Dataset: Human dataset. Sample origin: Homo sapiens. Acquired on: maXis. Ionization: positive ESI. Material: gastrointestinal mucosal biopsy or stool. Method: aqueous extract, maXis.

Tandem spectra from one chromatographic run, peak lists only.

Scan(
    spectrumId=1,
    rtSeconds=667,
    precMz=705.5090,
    m_z=[136.0637,164.9803,177.1189,181.1013,184.0741,239.0896,278.1068,282.9108,300.1018,351.2512,362.1581,423.2729,448.6832,460.1618,471.9235,484.2798,588.2418,619.9066,647.4556,658.2583,675.8774,705.5086],
    rel=[3,4,4,4,10,4,4,4,3,6,4,4,5,4,4,4,4,4,4,4,4,100]
)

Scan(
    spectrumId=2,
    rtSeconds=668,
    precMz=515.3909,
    m_z=[135.9964,144.0803,167.9964,177.0951,186.9633,192.9050,206.0133,222.9525,233.0366,264.9730,265.9478,268.9515,290.2699,327.2234,369.2878,374.2395,406.0468,428.1820,438.0938,471.2025,512.4907,515.3893],
    rel=[2,3,2,2,2,2,3,3,2,3,3,3,3,3,3,3,3,3,2,3,3,100]
)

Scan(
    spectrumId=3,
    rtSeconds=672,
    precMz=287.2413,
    m_z=[105.0718,107.0895,109.1062,117.0707,119.0892,123.0812,123.1129,131.0847,135.0818,137.1378,149.0481,149.0962,173.1361,177.1302,185.1387,188.1505,192.8792,201.1617,211.1553,214.1709,245.2310,287.2424],
    rel=[34,25,25,25,21,29,22,26,45,27,27,26,21,36,33,21,23,32,24,21,23,100]
)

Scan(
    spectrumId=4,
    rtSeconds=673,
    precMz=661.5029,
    m_z=[98.0636,166.1022,193.0896,221.0718,250.1695,256.8824,257.8265,295.1066,307.0258,319.1984,334.1680,337.1762,337.2101,338.2263,349.1439,353.9666,355.2124,359.1717,404.4450,451.0940,659.3353,661.5033],
    rel=[3,3,3,3,3,3,3,3,3,4,3,3,6,3,3,3,3,3,3,3,3,100]
)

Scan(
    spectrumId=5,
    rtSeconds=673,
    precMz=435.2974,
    m_z=[95.0891,109.1037,113.0034,128.9945,133.9769,139.8800,157.0300,158.0154,166.9770,169.0317,170.0363,179.0399,208.0695,237.0961,267.2857,303.2273,305.0021,313.9961,320.2331,337.0602,415.2456,433.3294],
    rel=[10,10,91,10,10,14,11,10,9,100,28,10,12,10,10,9,9,11,12,9,10,15]
)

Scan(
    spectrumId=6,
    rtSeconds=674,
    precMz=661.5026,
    m_z=[149.0278,152.0619,175.1453,177.1239,205.1811,207.0732,237.1179,258.0981,293.1128,297.2211,325.8139,337.1814,337.2159,352.2564,359.1807,383.2325,396.7988,480.2250,519.3137,521.0909,523.0256,661.5048],
    rel=[2,2,2,4,2,2,2,2,2,2,2,3,3,3,2,3,2,2,2,2,3,100]
)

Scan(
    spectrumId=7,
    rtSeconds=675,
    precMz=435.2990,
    m_z=[75.9598,100.0401,113.0028,115.0100,136.9570,151.0210,157.0427,169.0308,169.0643,170.0363,173.0157,184.9988,188.1201,195.0061,212.9902,213.0584,235.0655,282.8652,285.0089,332.8480,333.1914,380.1684],
    rel=[13,10,67,10,9,11,10,100,14,15,10,18,10,10,11,10,11,13,9,11,9,10]
)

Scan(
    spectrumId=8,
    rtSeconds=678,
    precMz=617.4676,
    m_z=[167.9976,196.0172,224.0597,263.9678,320.9760,331.1876,334.1466,337.1665,339.1610,351.9632,372.0019,391.9806,413.9767,415.9868,436.0078,455.9887,476.0042,477.9988,540.0129,557.1791,558.0248,617.4651],
    rel=[5,5,6,5,5,5,5,5,5,5,6,6,9,6,6,11,10,10,28,6,9,100]
)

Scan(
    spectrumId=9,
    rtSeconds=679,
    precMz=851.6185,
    m_z=[127.0876,174.9506,186.1159,207.1015,212.1201,241.0822,257.2517,272.1427,322.1808,340.2232,361.1969,368.0063,375.2524,383.1875,384.2700,417.2191,465.2770,478.2332,609.7069,617.7780,785.4125,851.6190],
    rel=[13,12,15,14,14,13,23,12,16,16,12,13,16,14,16,13,14,13,14,14,16,100]
)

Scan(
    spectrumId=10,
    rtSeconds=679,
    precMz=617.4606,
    m_z=[171.1185,225.0421,302.1656,327.2286,331.9545,333.9495,334.1671,337.2093,352.9487,354.9453,393.9687,395.9616,415.9716,416.9584,455.9873,475.9908,477.9951,500.8019,540.0090,558.0124,558.0255,617.4606],
    rel=[3,4,4,6,3,3,6,4,6,4,6,3,4,3,8,3,6,3,14,7,5,100]
)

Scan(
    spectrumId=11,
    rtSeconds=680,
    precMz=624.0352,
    m_z=[331.9560,393.9723,455.9900,475.9968,477.9906,540.0085,541.0111,558.0187,622.0305,624.0336],
    rel=[2,3,4,5,5,15,3,4,100,3]
)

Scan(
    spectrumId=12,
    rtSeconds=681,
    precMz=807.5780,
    m_z=[173.1286,178.1124,197.1159,199.1725,249.0659,279.0857,303.2712,476.2841,477.2021,500.1820,535.4305,554.1176,580.0125,610.2052,615.8403,631.9563,653.6715,697.4882,730.4478,795.9893,803.6036,807.5787],
    rel=[4,4,4,4,4,4,4,5,4,4,4,4,4,4,4,4,4,4,4,4,4,100]
)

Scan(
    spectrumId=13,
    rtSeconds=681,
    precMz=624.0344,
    m_z=[331.9536,393.9706,413.9765,415.9730,455.9838,475.9916,477.9873,540.0042,541.0114,558.0161,622.0285,624.0322],
    rel=[3,4,3,2,4,5,8,14,3,5,100,3]
)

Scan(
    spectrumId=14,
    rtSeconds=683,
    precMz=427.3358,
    m_z=[69.9022,107.0840,113.0012,133.0020,147.0108,156.9288,163.1218,169.0225,172.9875,185.0117,195.0702,199.0688,267.1066,286.2003,286.8430,313.2791,324.3232,334.1603,352.1760,380.3983,400.2490,427.3375],
    rel=[5,4,6,4,4,4,4,12,4,5,4,4,4,4,4,8,6,6,5,4,4,100]
)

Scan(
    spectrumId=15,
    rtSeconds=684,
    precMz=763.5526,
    m_z=[115.0536,129.0986,133.0935,136.0728,139.0898,184.0728,227.0672,251.1667,252.9466,311.1344,330.0087,410.2029,451.3647,456.9903,477.9014,529.9844,530.2087,540.9961,574.2726,610.9218,659.9266,763.5518],
    rel=[5,5,6,6,6,21,5,5,5,5,7,5,5,5,6,5,5,5,6,5,7,100]
)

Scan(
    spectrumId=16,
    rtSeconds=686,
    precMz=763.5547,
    m_z=[117.0881,130.0724,154.9998,184.0746,187.0829,197.1242,245.0832,269.0360,272.0569,302.1333,340.8828,391.1968,414.2022,419.7549,441.9172,479.2492,490.2909,509.1960,574.0151,610.9366,761.2090,763.5539],
    rel=[4,3,4,15,3,3,3,4,3,4,3,4,3,3,3,3,3,3,3,3,3,100]
)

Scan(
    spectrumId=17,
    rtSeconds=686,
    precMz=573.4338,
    m_z=[109.1005,143.9586,166.0952,174.9063,199.0854,203.0143,205.1525,231.9515,242.9376,243.2506,256.9839,260.0295,287.2333,289.2852,303.1776,305.1953,327.3781,329.0165,345.9403,354.7429,403.1627,573.4308],
    rel=[4,4,4,3,4,4,3,4,5,4,4,4,6,3,3,3,4,4,4,4,4,100]
)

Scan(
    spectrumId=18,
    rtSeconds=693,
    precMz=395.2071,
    m_z=[118.9679,130.9956,145.0119,156.9723,158.9899,167.0052,167.0297,169.0464,170.9888,173.0039,174.9848,176.9761,177.0002,181.0440,184.9793,185.0058,185.9819,186.9725,188.9986,198.9944,313.1544,331.1626],
    rel=[36,56,57,44,93,40,44,40,53,60,100,53,37,38,77,75,41,52,85,52,58,47]
)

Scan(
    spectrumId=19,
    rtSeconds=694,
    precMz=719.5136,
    m_z=[129.1019,184.0724,186.9250,197.0708,251.9036,253.1450,267.0241,279.8121,282.9851,287.2290,301.2643,312.1644,341.1821,361.7503,394.7764,463.2166,469.1908,479.1633,563.1003,677.4175,679.3176,719.5143],
    rel=[2,4,2,2,2,2,2,3,2,2,4,2,3,2,2,2,2,3,3,3,3,100]
)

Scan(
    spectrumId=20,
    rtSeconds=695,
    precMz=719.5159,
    m_z=[102.0681,169.0340,169.2018,184.0706,195.1451,213.2193,217.1586,225.0350,240.9770,254.9647,263.1510,268.2083,302.2744,342.2339,425.1340,504.2287,622.3022,627.0004,628.9381,669.8614,676.3024,719.5156],
    rel=[2,2,2,2,2,2,2,2,2,2,2,2,2,2,2,2,2,2,2,2,2,100]
)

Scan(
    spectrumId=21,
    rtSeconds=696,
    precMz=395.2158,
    m_z=[116.9709,140.9943,145.0149,157.0156,158.9924,167.0327,169.0312,170.9895,173.0057,174.9886,177.0057,184.9808,185.0057,187.0005,187.0254,189.0036,199.0037,199.0250,200.9949,215.0444,313.1660,331.1693],
    rel=[35,43,33,37,49,39,42,60,80,85,35,69,37,40,32,100,46,37,34,32,34,51]
)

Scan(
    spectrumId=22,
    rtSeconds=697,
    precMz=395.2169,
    m_z=[115.9622,116.9720,118.9661,130.9995,145.0115,147.0089,152.9933,153.0159,156.9768,158.9955,167.0341,170.9938,173.0090,174.9897,176.9851,184.9852,185.0092,186.9760,189.0028,199.0258,313.1617,331.1740],
    rel=[32,38,30,54,51,33,30,35,53,100,51,85,86,76,42,73,73,46,99,35,46,36]
)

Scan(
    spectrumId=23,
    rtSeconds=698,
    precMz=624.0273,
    m_z=[269.9305,331.9481,351.9563,393.9632,413.9710,415.9667,455.9801,475.9865,477.9808,539.9976,541.0012,558.0060,622.0192,624.0253],
    rel=[2,2,2,5,3,3,3,5,8,17,2,6,100,3]
)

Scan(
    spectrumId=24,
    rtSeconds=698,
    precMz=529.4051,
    m_z=[113.0117,119.0893,151.1586,160.9911,161.0227,165.0032,179.0181,184.9115,189.0019,203.0058,241.9596,281.0349,291.1680,297.9774,309.1357,364.2364,434.9625,437.8526,479.3319,481.1528,503.1112,529.4062],
    rel=[2,3,2,2,2,2,2,2,2,2,2,2,2,2,2,2,2,2,2,2,2,100]
)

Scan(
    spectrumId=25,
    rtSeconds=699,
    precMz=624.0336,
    m_z=[331.9543,393.9734,413.9742,415.9700,455.9869,475.9948,477.9888,540.0041,541.0078,558.0139,622.0291,624.0329],
    rel=[2,3,3,3,4,4,8,14,2,5,100,2]
)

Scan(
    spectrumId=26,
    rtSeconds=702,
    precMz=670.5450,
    m_z=[117.0858,131.1046,131.1188,153.0561,161.1177,169.1961,175.1029,177.1138,178.1178,184.0775,213.2200,215.9771,257.2449,258.2471,301.2738,302.2839,313.2314,403.3335,405.2198,622.0261,623.0303,670.5406],
    rel=[18,21,15,13,14,30,13,30,18,13,23,11,100,20,18,14,12,23,12,60,15,12]
)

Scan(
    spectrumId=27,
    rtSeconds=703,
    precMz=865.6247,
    m_z=[111.1180,113.0033,157.0260,166.0955,182.9815,207.9582,262.9614,282.0091,312.1628,313.1841,436.0416,437.1006,444.7136,486.7590,491.3706,505.2096,521.1586,567.2639,587.4084,664.1370,672.4409,865.6204],
    rel=[4,5,4,5,5,5,5,6,5,11,5,5,4,4,5,5,5,6,5,5,4,100]
)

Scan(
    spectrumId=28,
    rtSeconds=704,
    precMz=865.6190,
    m_z=[152.9552,205.1396,214.2219,284.1627,328.1772,329.1826,334.1602,346.1143,371.1966,371.2311,381.2854,476.0869,507.1326,509.2465,513.1757,522.1751,528.2703,632.8112,709.3394,754.0587,778.5551,865.6227],
    rel=[6,7,7,6,8,10,6,6,6,6,6,6,6,7,6,6,7,6,6,6,6,100]
)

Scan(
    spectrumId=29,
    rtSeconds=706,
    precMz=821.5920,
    m_z=[99.1229,113.1259,161.1147,169.2018,183.1534,195.1397,264.2770,310.1602,329.2006,392.9643,457.2797,521.3079,535.2236,542.7271,543.1624,547.3816,618.2449,700.3364,724.8875,777.1968,818.6261,821.5934],
    rel=[3,3,3,4,3,3,3,3,4,3,3,3,3,3,3,3,4,3,4,3,3,100]
)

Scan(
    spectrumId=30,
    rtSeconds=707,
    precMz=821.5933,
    m_z=[50.8991,111.1199,143.1419,155.0074,179.1300,184.0739,210.0789,221.1489,282.9825,283.1685,303.2710,336.1945,434.2294,476.9896,602.7258,625.2487,650.3524,714.8348,803.2857,818.6626,819.6952,821.5949],
    rel=[2,2,2,2,3,5,2,3,2,2,2,3,2,2,3,2,2,2,2,2,2,100]
)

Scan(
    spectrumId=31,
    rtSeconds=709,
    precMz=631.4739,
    m_z=[133.0891,137.0091,169.9629,172.9587,184.0782,221.0839,238.0750,245.1115,269.0920,301.1416,323.1769,323.2103,333.2162,336.1760,337.1757,342.0991,349.1313,532.6609,600.7949,629.3510,629.7350,631.4755],
    rel=[2,1,1,2,2,1,3,2,2,2,2,2,1,3,2,2,2,2,2,2,2,100]
)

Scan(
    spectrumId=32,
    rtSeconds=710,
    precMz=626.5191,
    m_z=[127.1540,133.0845,169.1976,169.9759,191.1308,208.9726,213.2232,214.2250,257.2428,292.9175,301.2735,359.3145,395.9647,415.9659,456.9982,541.0031,542.0092,543.0025,622.0421,623.0312,624.0362,624.1660],
    rel=[11,10,25,7,20,8,29,9,8,8,29,13,7,8,8,23,9,7,14,100,66,9]
)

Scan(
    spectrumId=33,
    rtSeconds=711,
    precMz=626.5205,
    m_z=[60.9997,117.0890,169.1935,191.1285,213.2250,214.2318,274.9392,290.9266,301.2747,329.9572,331.9568,413.9855,477.9854,479.0003,540.0000,541.0106,542.0038,559.0260,622.0393,623.0291,623.1310,624.0380],
    rel=[9,10,23,13,13,9,8,10,25,8,9,12,13,8,17,24,15,9,10,100,9,54]
)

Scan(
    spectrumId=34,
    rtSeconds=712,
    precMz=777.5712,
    m_z=[133.0788,143.0540,169.0237,184.0722,214.1290,224.0673,252.1353,268.9715,271.2682,303.2232,310.1888,330.3128,335.1969,339.3328,347.1880,402.2274,405.1148,431.1576,555.1832,644.4758,673.1474,777.5679],
    rel=[2,2,2,2,2,2,2,2,2,2,2,3,2,2,2,2,3,2,2,2,2,100]
)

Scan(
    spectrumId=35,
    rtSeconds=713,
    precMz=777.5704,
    m_z=[160.8528,169.1944,172.9956,184.0713,184.9796,185.0841,204.0925,257.2396,301.2744,339.3017,373.2529,397.2085,428.1585,443.7924,458.2844,458.7684,477.1033,479.0895,525.1465,568.9702,705.2166,777.5681],
    rel=[2,2,2,4,2,2,2,2,2,2,2,2,2,2,2,2,2,2,2,2,2,100]
)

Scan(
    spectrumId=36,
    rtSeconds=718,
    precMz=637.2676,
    m_z=[147.1093,163.0086,189.1574,239.0327,295.0914,337.0042,338.0139,339.0008,393.0652,394.0687,395.0690,413.0199,449.1316,469.0868,470.0979,525.1494,526.1511,527.1622,581.2076,582.2110,583.2126,637.2648],
    rel=[15,4,7,10,4,41,3,3,50,10,3,3,3,11,5,55,10,5,100,51,7,35]
)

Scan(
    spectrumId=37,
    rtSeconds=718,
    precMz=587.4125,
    m_z=[177.1062,181.1926,197.9287,201.0844,221.1302,252.9197,275.9935,294.1847,299.1228,299.2348,312.9740,362.1812,387.1595,419.9145,427.4178,491.6549,493.5475,495.4659,520.0308,547.1271,572.8356,587.4125],
    rel=[2,2,3,2,2,2,2,2,3,2,2,2,2,2,2,2,3,2,2,2,2,100]
)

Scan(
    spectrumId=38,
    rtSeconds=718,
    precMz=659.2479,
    m_z=[110.9713,167.0350,195.0312,202.0128,237.1682,247.1117,255.1373,261.2921,265.2461,269.1417,294.8396,295.1824,351.2307,374.7376,381.2686,411.1747,449.3273,515.5576,584.2231,636.7261,638.4028,659.2531],
    rel=[7,6,8,6,6,6,6,8,7,6,8,6,6,8,7,7,6,7,6,6,7,100]
)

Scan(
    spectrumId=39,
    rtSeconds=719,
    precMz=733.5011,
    m_z=[101.0673,155.1099,169.0138,184.0630,294.1063,327.1942,358.1716,371.1409,386.2546,395.2067,405.3472,420.0774,423.8174,458.1508,479.2569,514.9034,557.0516,623.0128,640.0709,651.0856,705.2601,733.5035],
    rel=[3,3,3,18,3,2,2,2,4,3,2,2,2,4,3,2,3,2,3,2,2,100]
)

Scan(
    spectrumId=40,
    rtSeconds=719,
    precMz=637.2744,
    m_z=[147.1087,161.1288,163.0062,189.1561,227.0329,239.0354,295.0977,337.0081,338.0128,393.0682,394.0724,395.0812,469.0944,469.1565,470.1111,525.1534,526.1582,527.1534,581.2142,582.2173,583.2114,637.2751],
    rel=[10,4,8,9,4,9,5,50,7,49,13,4,13,4,5,51,20,4,100,46,9,41]
)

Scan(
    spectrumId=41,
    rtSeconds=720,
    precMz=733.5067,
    m_z=[151.0121,169.1860,184.0644,200.9791,213.1193,234.0037,257.2371,286.9976,327.9816,345.1039,347.8270,363.2640,393.7933,451.1537,497.2288,503.1545,505.9853,539.6172,564.3713,581.1985,615.0518,733.5077],
    rel=[2,2,13,2,2,2,2,2,2,2,2,2,2,2,2,2,2,2,2,2,2,100]
)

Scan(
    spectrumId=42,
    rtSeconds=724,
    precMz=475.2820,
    m_z=[102.0688,134.9771,159.0758,213.0831,232.7939,251.0420,251.0878,256.0604,302.8895,307.1008,308.1037,326.1264,327.2114,347.2191,363.1607,363.2753,364.1658,365.1508,395.1161,413.1164,473.2432,473.3180],
    rel=[11,15,8,8,8,100,9,9,9,86,15,9,8,8,69,8,41,10,16,11,10,17]
)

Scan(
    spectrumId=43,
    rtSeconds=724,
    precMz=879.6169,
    m_z=[166.0807,170.1968,176.8128,184.0609,235.8763,257.2372,302.2568,304.8576,310.9824,342.1815,351.2755,365.1911,471.2550,519.9697,592.6409,595.1016,597.9417,641.2527,660.2467,756.9506,876.6993,879.6144],
    rel=[3,4,3,3,3,3,3,3,3,3,3,3,3,3,3,3,3,3,3,3,3,100]
)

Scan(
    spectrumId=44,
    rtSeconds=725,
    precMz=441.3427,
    m_z=[109.1002,113.9659,115.0017,142.9431,167.9791,169.1973,185.8756,196.0405,199.0718,216.9596,225.0590,237.1146,290.1602,294.9067,317.1575,327.2725,335.3259,342.1964,378.3362,399.2518,438.4736,441.3419],
    rel=[10,9,9,13,9,15,10,10,14,9,12,10,10,11,11,10,10,10,11,18,10,100]
)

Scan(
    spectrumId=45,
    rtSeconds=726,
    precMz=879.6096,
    m_z=[117.0914,134.0848,136.1040,175.1251,177.1063,184.0695,225.0886,244.0881,257.2424,258.2467,264.9044,265.1795,265.2571,302.2589,321.8756,338.2438,465.7561,487.0087,548.8557,596.9596,685.3121,879.6133],
    rel=[3,3,4,3,4,3,4,3,6,4,3,3,3,3,3,3,4,3,4,3,3,100]
)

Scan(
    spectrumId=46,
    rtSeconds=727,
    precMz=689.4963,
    m_z=[105.0852,131.0027,169.0244,184.0674,213.1763,247.2041,302.2645,322.8793,363.7531,386.2807,421.3834,424.9121,453.3282,455.0777,504.3124,509.7954,572.1454,613.9964,626.4213,673.1815,687.6576,689.4973],
    rel=[2,2,2,2,2,2,2,2,2,2,2,2,2,2,3,2,2,2,3,3,2,100]
)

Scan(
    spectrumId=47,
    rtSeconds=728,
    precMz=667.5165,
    m_z=[117.0896,128.1495,133.0834,137.0940,209.1154,211.1265,213.2141,215.2302,242.1455,257.2390,289.1295,307.8954,324.0698,395.1563,455.9771,477.9784,539.9933,611.9000,621.9022,622.0135,622.1356,623.0245],
    rel=[8,8,8,9,7,7,8,7,7,17,7,7,7,7,10,11,13,7,7,100,7,21]
)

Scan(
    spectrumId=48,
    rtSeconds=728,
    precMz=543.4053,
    m_z=[122.0075,147.0722,154.1583,163.0898,188.0938,211.0890,243.8813,250.1851,265.1737,271.8638,273.2716,301.1421,319.1080,327.7839,333.1896,377.2072,403.7691,419.2107,455.0947,479.6946,497.2636,543.4113],
    rel=[5,4,5,6,6,5,5,4,5,4,5,5,4,6,5,7,4,5,6,5,7,100]
)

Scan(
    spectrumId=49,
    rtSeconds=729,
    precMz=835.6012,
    m_z=[119.0372,124.9959,162.1187,184.0745,302.2787,303.0706,334.1528,363.1559,423.1006,427.7210,449.3606,475.2968,545.2148,560.3191,592.0643,595.9791,662.0764,700.5179,740.7366,790.6227,831.6600,835.6019],
    rel=[4,4,3,12,3,4,3,4,3,4,3,4,4,4,4,3,4,3,3,3,3,100]
)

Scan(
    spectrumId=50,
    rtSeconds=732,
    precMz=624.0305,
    m_z=[331.9556,351.9588,393.9707,413.9741,415.9709,455.9860,475.9928,477.9915,540.0057,541.0071,558.0120,622.0294,624.0324],
    rel=[3,3,4,3,3,3,4,6,16,3,7,100,3]
)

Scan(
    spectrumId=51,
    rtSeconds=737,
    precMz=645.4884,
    m_z=[170.0096,177.1112,213.9283,252.8332,262.1143,275.9666,292.2344,303.2957,308.1929,312.9710,317.2511,327.1843,332.1758,333.2925,355.1966,364.7605,425.0705,461.0624,504.3119,560.5046,637.8770,645.4908],
    rel=[2,3,2,2,3,2,2,2,3,2,2,3,2,2,3,2,2,3,2,2,2,100]
)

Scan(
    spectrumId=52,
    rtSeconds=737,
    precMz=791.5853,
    m_z=[156.9712,161.1242,168.0610,169.1940,184.0754,254.9902,281.0685,296.9493,311.0294,371.0245,393.0395,396.2498,402.2072,423.1588,482.2500,519.2747,549.6681,605.5368,605.6967,606.5494,745.3130,791.5818],
    rel=[2,2,2,3,7,2,2,2,2,2,2,2,2,3,3,2,3,3,2,4,2,100]
)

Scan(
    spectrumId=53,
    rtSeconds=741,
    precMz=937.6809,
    m_z=[135.1078,147.1073,170.1962,177.1092,305.9702,339.2154,340.2999,420.9984,438.1275,448.3635,460.2598,491.3836,524.7266,549.9706,582.2314,608.4783,679.5622,709.7791,720.3353,871.4677,877.9402,937.6772],
    rel=[9,7,7,8,9,8,8,7,8,10,7,8,7,8,7,8,7,8,8,8,7,100]
)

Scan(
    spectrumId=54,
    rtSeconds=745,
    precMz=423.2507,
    m_z=[155.0352,156.9797,158.9939,160.9922,167.0369,170.9947,173.0095,174.9902,176.9844,181.0519,184.9886,185.0098,189.0071,190.9994,195.0670,197.0675,199.0028,199.0264,201.0249,203.0222,341.1949,359.2091],
    rel=[39,36,86,33,34,75,100,99,30,42,62,66,69,50,40,30,31,69,31,35,61,61]
)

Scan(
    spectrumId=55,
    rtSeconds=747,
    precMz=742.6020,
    m_z=[111.1204,117.0928,133.0881,169.1941,170.2022,175.1366,184.0762,213.2184,214.2307,221.1356,252.1873,257.2472,301.2731,302.2817,337.2341,359.3153,360.9816,381.3086,435.3776,437.3499,618.4826,742.5984],
    rel=[22,46,29,57,26,30,93,32,30,20,19,38,100,39,19,22,20,22,19,19,21,25]
)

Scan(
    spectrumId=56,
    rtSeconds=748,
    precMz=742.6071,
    m_z=[97.1079,105.0884,111.9920,113.1355,117.0903,133.0875,153.0937,169.1965,184.0757,191.1238,197.2238,213.2211,301.2753,302.2782,341.2902,359.3124,360.3228,402.7433,417.3539,457.2401,458.1541,497.2970],
    rel=[18,16,18,29,35,24,19,66,100,23,27,59,63,29,18,31,19,15,23,15,19,33]
)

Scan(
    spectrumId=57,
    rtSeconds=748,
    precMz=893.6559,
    m_z=[93.0776,129.0889,163.9132,170.2075,213.2164,222.1359,223.1439,260.9969,286.2859,301.2773,327.2974,348.8619,424.9496,508.0172,519.2750,536.6669,551.1442,606.5364,616.7666,660.5693,661.9085,893.6544],
    rel=[4,3,3,3,5,5,3,3,3,3,3,3,3,3,4,4,3,3,3,3,3,100]
)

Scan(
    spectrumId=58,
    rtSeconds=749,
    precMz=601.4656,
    m_z=[161.0400,181.9191,186.9808,188.1023,218.1041,236.9383,245.1532,255.8971,279.1171,297.1837,306.2433,321.2352,327.1572,329.1231,366.2862,378.2130,457.0230,465.2784,523.3460,599.3713,599.4637,601.4670],
    rel=[4,5,4,5,4,4,4,4,4,4,4,4,4,4,4,4,4,4,4,5,4,100]
)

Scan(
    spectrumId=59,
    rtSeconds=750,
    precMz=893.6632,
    m_z=[133.0918,141.1697,152.0639,175.1303,177.1163,213.2225,257.1312,285.2905,305.9783,326.9912,339.2130,354.2020,368.1942,448.3845,544.4359,555.6284,582.9018,714.7759,848.8840,858.5949,868.8005,893.6685],
    rel=[3,3,3,3,3,3,4,3,4,3,3,3,3,3,4,3,3,3,3,3,3,100]
)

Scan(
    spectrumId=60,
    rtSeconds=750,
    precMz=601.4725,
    m_z=[141.0682,173.0056,176.0412,195.0924,197.9514,226.9329,245.9497,309.1191,311.2897,313.0106,313.1570,314.8525,319.1667,321.2618,331.2319,370.1764,424.2613,438.3460,502.6865,517.6775,542.1517,601.4725],
    rel=[4,4,4,4,4,3,3,3,3,3,4,3,3,3,3,3,4,4,4,3,4,100]
)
